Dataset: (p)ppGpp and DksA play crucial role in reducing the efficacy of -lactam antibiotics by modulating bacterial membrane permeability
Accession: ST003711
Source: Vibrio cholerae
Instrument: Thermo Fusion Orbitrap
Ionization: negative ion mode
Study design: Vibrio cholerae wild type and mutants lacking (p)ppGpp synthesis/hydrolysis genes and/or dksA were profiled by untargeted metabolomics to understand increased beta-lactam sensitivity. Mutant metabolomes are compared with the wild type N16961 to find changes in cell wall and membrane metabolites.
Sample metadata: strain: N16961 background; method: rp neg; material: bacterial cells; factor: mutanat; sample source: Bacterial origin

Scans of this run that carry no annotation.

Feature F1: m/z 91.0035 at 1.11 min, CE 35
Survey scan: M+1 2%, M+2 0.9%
m/z Int.
50.3592 86
57.0811 82
59.0244 92
74.4770 100
85.6179 80

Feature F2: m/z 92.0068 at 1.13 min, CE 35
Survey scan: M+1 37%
m/z Int.
51.9971 93
52.5779 90
54.9141 93
58.2545 79
61.3232 88
61.4481 77
69.3765 100
70.3132 87
86.2176 90
87.1103 84

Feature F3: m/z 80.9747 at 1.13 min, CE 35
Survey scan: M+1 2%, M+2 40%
m/z Int.
51.8929 95
52.6610 91
53.0267 93
56.4355 98
60.7995 97
62.4231 100

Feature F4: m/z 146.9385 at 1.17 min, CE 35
m/z Int.
61.9881 100

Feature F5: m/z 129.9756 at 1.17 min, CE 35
m/z Int.
50.8422 3
55.4388 3
55.6337 2
58.5186 2
61.9881 100
62.8469 2
89.9492 3
91.2240 3

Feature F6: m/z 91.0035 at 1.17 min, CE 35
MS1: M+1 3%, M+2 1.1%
m/z Int.
51.8767 83
52.7513 89
53.5332 85
56.1185 100
56.2492 100

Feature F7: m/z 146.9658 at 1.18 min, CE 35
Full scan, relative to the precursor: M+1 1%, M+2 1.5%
m/z Int.
61.9881 100
111.0195 1

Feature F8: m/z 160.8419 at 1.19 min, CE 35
m/z Int.
51.9799 35
68.8968 36
77.0828 34
79.9107 36
116.0303 31
132.9808 35
147.9126 34
160.8415 100

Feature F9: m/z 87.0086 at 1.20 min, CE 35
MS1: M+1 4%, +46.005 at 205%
m/z Int.
87.0085 100

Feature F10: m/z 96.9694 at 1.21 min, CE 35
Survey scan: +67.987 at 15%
m/z Int.
78.9588 100
79.9571 24
87.0746 1

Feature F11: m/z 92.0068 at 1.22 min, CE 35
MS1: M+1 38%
m/z Int.
56.3682 83
62.6251 96
80.2310 100
82.6757 99

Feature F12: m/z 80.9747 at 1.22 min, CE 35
m/z Int.
56.4223 100
56.9525 88
57.0055 88
71.7316 95

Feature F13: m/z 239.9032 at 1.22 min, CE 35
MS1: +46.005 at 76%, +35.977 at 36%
m/z Int.
89.0240 100
98.1151 34
150.0421 44
201.8637 32

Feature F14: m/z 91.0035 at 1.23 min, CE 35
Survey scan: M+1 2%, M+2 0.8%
m/z Int.
51.3932 100
54.0192 68
60.6229 78
68.6712 74
88.7890 92

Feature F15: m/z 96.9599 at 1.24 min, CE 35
m/z Int.
77.0928 1
78.9588 100
79.9571 29
96.9598 59

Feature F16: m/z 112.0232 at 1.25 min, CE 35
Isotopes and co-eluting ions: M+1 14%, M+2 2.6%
m/z Int.
52.0077 27
63.1423 22
63.5639 23
64.8160 24
77.3127 24
79.7054 22
91.7675 24
100.6417 22
112.0230 100

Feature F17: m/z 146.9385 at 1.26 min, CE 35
m/z Int.
61.9881 100
89.0240 2
111.0195 4

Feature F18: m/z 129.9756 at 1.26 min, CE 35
m/z Int.
57.4901 3
61.9881 100
118.5790 3

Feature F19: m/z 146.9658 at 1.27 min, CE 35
m/z Int.
61.9881 100
89.0240 3
111.0195 3

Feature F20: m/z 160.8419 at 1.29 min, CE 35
m/z Int.
66.7421 41
67.1631 49
85.2827 45
97.3834 47
100.8292 59
109.1778 43
126.8532 48
127.7488 40
146.5186 43
160.8418 100

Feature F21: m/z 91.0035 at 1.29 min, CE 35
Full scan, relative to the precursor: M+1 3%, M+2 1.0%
m/z Int.
52.5614 100
59.7061 78
69.4831 81
78.1271 88
80.1664 81

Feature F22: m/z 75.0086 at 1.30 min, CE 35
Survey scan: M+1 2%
m/z Int.
69.8984 7
75.0085 100

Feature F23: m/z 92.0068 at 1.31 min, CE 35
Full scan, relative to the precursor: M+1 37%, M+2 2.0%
m/z Int.
51.9049 80
66.2362 100

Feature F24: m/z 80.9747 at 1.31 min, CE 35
m/z Int.
53.1249 100

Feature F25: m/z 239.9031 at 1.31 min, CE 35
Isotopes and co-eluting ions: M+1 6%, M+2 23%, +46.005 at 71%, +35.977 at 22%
m/z Int.
51.9947 77
59.6736 77
61.4106 69
61.4386 73
79.5076 77
89.0241 100
89.6311 86
98.7684 92
104.3981 81
106.2465 73
111.5486 73
121.7054 79
131.1990 71
134.4857 75
135.2783 69
157.5715 69

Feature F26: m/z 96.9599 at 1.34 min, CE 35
m/z Int.
66.9913 2
78.9588 100
79.9571 35
96.9598 70

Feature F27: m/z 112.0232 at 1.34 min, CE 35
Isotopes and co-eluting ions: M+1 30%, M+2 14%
m/z Int.
80.8613 93
109.4824 100

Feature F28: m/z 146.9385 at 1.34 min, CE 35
m/z Int.
61.9881 100
101.0240 1
129.0187 2

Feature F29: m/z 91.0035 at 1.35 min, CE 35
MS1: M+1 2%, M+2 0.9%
m/z Int.
51.4955 90
55.0050 73
55.6774 74
57.9547 73
60.7050 85
66.2925 100
69.8269 78
71.3251 87

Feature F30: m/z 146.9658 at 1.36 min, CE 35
m/z Int.
57.0344 2
61.9881 100
85.0292 4
101.0242 2
103.0397 2
129.0191 6

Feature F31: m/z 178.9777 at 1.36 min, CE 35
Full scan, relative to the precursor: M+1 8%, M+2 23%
m/z Int.
73.8835 13
90.9979 100
94.9924 12
134.9877 84

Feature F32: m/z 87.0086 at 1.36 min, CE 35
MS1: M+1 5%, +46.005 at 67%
m/z Int.
53.0010 100
64.5061 89
64.7496 98
68.8187 92

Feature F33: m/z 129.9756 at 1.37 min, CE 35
m/z Int.
51.3449 3
61.9881 100
73.7122 3
78.1442 3

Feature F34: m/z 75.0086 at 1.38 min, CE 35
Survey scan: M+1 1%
m/z Int.
63.4681 11
66.4404 10
72.2916 9
75.0085 100

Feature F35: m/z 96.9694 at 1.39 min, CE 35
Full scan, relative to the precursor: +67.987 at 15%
m/z Int.
78.9588 100
79.9571 36
85.0172 2

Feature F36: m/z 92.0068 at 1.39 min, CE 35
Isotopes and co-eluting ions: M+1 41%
m/z Int.
55.4623 86
56.2030 83
59.0033 89
59.4111 99
64.0939 100
77.6699 85
80.1196 86
90.2599 93

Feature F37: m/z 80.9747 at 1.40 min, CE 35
m/z Int.
71.0144 100

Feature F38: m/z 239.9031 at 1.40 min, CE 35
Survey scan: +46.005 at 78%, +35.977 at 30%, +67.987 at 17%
m/z Int.
57.1255 29
57.7479 32
58.4418 35
60.5373 28
65.1318 37
66.7115 32
73.6117 35
88.5742 30
93.3379 31
97.8032 29
104.7805 31
118.3905 28
119.5047 32
124.6511 36
134.9102 32
156.3445 30
160.8568 28
173.5541 100

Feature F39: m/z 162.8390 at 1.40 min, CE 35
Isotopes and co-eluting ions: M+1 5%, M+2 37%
m/z Int.
61.0547 22
69.8874 21
72.0182 22
117.1424 21
149.8914 22
162.8388 100

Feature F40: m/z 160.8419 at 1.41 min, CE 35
m/z Int.
88.9204 26
108.0168 29
116.9947 25
129.1024 27
149.9982 39
150.0115 29
160.8418 100

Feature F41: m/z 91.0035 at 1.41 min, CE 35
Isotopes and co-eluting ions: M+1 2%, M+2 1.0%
m/z Int.
54.0830 83
56.3326 81
60.7997 84
67.6983 81
76.5862 100
81.1642 81

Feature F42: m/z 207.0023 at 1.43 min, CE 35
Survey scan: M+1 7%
m/z Int.
61.9881 100
73.9457 7
75.0030 15
90.0124 3
101.9405 11
118.9929 24
122.0243 7
125.8728 9
127.8697 11
162.8385 4
162.9827 27
183.1741 3

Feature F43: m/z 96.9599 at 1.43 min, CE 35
m/z Int.
67.0955 2
78.9588 100
79.9571 40
96.9598 75

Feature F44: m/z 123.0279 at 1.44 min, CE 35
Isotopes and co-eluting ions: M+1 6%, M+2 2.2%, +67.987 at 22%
m/z Int.
62.1798 99
64.7397 90
65.0890 83
79.5902 84
84.5047 93
120.6473 100

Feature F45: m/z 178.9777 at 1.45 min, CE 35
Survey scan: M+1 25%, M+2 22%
m/z Int.
64.9500 9
82.0573 11
90.9978 100
134.9876 86

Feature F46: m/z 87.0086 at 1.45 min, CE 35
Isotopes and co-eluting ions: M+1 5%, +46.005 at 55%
m/z Int.
56.5994 91
68.7764 84
70.2523 100
82.3224 84
84.8669 80
85.2607 84

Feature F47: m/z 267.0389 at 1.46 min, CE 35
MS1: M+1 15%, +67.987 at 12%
m/z Int.
51.9757 8
55.0701 8
59.0136 16
87.9600 8
122.0246 44
134.8394 8
143.8647 19
174.9363 8
177.9595 12
220.8443 10
221.8423 100

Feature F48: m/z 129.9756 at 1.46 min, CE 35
m/z Int.
61.9881 100
69.8949 2
73.0162 2
99.0023 3
102.8523 3
106.0552 3

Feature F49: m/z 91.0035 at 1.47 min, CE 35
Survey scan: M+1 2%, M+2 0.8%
m/z Int.
52.9803 80
56.8214 82
60.0881 84
60.2539 86
60.6883 94
60.8042 100
65.4177 78
66.3260 94
69.5676 87
70.8725 92
78.8759 91
81.8409 96

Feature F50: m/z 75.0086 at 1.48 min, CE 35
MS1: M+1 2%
m/z Int.
63.9240 8
68.1836 10
68.3235 8
69.1946 8
71.6251 9
73.2777 8
75.0085 100

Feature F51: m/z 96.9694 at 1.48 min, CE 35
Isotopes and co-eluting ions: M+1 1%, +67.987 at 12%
m/z Int.
51.9261 2
78.9588 100
79.9571 37

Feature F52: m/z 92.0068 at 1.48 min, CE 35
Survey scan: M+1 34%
m/z Int.
52.5653 75
56.6105 98
63.0961 100
65.6441 84
67.5520 75
67.6638 84
69.3624 79
74.9668 80
75.1824 81

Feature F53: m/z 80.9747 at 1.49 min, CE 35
m/z Int.
61.1159 100
68.7565 91

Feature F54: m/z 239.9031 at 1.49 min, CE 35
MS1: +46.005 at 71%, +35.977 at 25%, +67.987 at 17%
m/z Int.
71.0928 83
82.9151 87
139.8782 100
172.0593 82
204.1971 95
235.8839 92

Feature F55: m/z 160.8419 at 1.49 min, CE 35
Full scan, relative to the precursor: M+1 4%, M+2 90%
m/z Int.
52.9462 45
104.9859 57
113.8909 49
128.8947 49
160.8419 100

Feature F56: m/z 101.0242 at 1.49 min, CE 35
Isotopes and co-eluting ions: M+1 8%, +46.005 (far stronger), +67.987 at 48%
m/z Int.
52.3721 100
54.7090 83
57.1408 99
79.1552 94
81.2638 99
87.7791 97

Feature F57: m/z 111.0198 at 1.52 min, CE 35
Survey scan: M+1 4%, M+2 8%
m/z Int.
58.7782 32
59.4913 35
70.3070 31
76.2603 30
102.4514 28
111.0195 100

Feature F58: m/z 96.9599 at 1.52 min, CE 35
m/z Int.
53.9440 2
78.9588 100
79.9571 45
96.9598 86

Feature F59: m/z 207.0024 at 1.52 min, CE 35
m/z Int.
51.9172 11
61.9880 44
73.9456 20
75.0030 67
101.9408 55
117.9352 16
118.9927 100
125.8724 24
127.8700 67
142.9510 13
145.9304 16
149.9890 13
150.0017 13
150.0084 12
162.8384 20
162.8704 11
162.9827 97

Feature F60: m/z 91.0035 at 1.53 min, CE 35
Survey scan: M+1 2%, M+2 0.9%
m/z Int.
50.1168 98
75.9283 77
76.3743 100
81.3863 83
